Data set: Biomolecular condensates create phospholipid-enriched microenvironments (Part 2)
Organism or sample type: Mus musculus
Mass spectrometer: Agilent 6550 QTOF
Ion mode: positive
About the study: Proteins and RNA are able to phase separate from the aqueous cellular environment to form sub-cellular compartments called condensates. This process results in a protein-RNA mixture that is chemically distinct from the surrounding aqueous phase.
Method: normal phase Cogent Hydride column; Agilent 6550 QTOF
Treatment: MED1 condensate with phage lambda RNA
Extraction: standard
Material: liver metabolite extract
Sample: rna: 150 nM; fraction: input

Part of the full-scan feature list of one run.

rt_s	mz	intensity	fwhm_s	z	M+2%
93	305.3	1.5e4	7	-	-
93	302.1	1.4e4	14	-	-
93	125.1	1.4e4	7	-	-
93	323.3	1.4e4	11	-	-
93	647.5	1.4e4	7	-	-
93	99.0	1.3e4	13	-	-
93	426.4	1.1e4	10	-	-
93	219.1	1.1e4	6	-	-
94	295.2	3.5e4	5	-	-
94	296.3	3.3e4	4	-	-
94	369.3	3.3e4	10	-	-
94	400.3	3.1e4	8	-	-
94	343.3	3.1e4	13	-	-
94	290.2	3.0e4	7	-	-
94	301.2	3.0e4	7	-	-
94	328.3	2.9e4	13	-	-
94	197.1	2.9e4	13	-	-
94	356.3	2.9e4	13	-	-
94	183.1	2.9e4	57	-	-
94	109.1	2.9e4	14	-	-
94	358.3	2.8e4	13	-	-
94	167.1	2.7e4	16	-	-
94	131.1	2.7e4	14	-	-
94	137.1	2.6e4	20	-	-
94	408.4	2.5e4	7	-	-
94	169.1	2.5e4	14	-	-
94	238.2	2.3e4	6	-	-
94	367.3	2.3e4	20	-	-
94	400.3	2.1e4	14	-	-
94	403.2	2.1e4	6	-	-
94	121.1	2.1e4	13	-	-
94	423.4	2.0e4	8	-	-
94	399.3	2.0e4	9	-	-
94	165.1	2.0e4	13	-	-
94	328.3	2.0e4	6	-	-
94	273.2	1.9e4	14	-	-
94	123.1	1.9e4	23	-	-
94	155.1	1.9e4	9	-	-
94	263.2	1.8e4	8	-	-
94	230.2	1.8e4	14	-	-
94	318.2	1.8e4	14	-	-
94	397.3	1.8e4	14	-	-
94	274.2	1.7e4	13	-	-
94	318.2	1.6e4	14	-	-
94	335.2	1.6e4	14	-	-
94	323.3	1.6e4	13	-	-
94	259.2	1.6e4	13	-	-
94	367.4	1.6e4	14	-	-
94	291.2	1.5e4	5	-	-
94	232.2	1.5e4	12	-	-
94	320.2	1.5e4	10	-	-
94	417.3	1.4e4	11	-	-
94	171.1	1.4e4	14	-	-
94	304.2	1.4e4	9	-	-
94	165.1	1.3e4	11	-	-
94	202.1	1.3e4	11	-	-
94	183.1	1.3e4	12	-	-
94	409.4	1.2e4	13	-	-
94	171.1	1.2e4	13	-	-
94	93.1	1.2e4	6	-	-
94	113.0	1.2e4	7	-	-
94	441.4	1.2e4	10	-	-
94	101.1	1.2e4	12	-	-
94	272.2	1.2e4	8	-	-
94	275.2	1.1e4	7	-	-
94	363.3	1.0e4	5	-	-
94	153.1	9.9e3	12	-	-
94	290.2	9.3e3	6	-	-
95	253.2	3.5e4	14	-	-
95	329.3	3.4e4	11	-	-
95	308.2	3.4e4	8	-	-
95	300.3	3.4e4	10	-	-
95	223.2	3.2e4	10	-	-
95	225.2	3.2e4	14	-	-
95	276.2	3.2e4	8	-	-
95	258.2	2.9e4	13	-	-
95	381.3	2.9e4	11	-	-
95	383.3	2.5e4	14	-	-
95	351.2	2.5e4	21	-	-
95	300.3	2.4e4	6	-	-
95	384.3	2.4e4	13	-	-
95	316.2	2.3e4	10	-	-
95	267.2	2.2e4	14	-	-
95	153.1	2.1e4	14	-	-
95	111.1	2.1e4	13	-	-
95	397.4	2.0e4	14	-	-
95	139.1	1.9e4	13	-	-
95	309.3	1.8e4	13	-	-
95	414.4	1.8e4	14	-	-
95	286.3	1.7e4	7	-	-
95	185.1	1.7e4	14	-	-
95	115.1	1.7e4	13	-	-
95	291.2	1.7e4	8	-	-
95	273.2	1.7e4	13	-	-
95	141.1	1.7e4	14	-	-
95	427.4	1.7e4	13	-	-
95	409.4	1.6e4	12	-	-
95	413.4	1.6e4	13	-	-
95	151.1	1.6e4	9	-	-
95	288.2	1.5e4	13	-	-
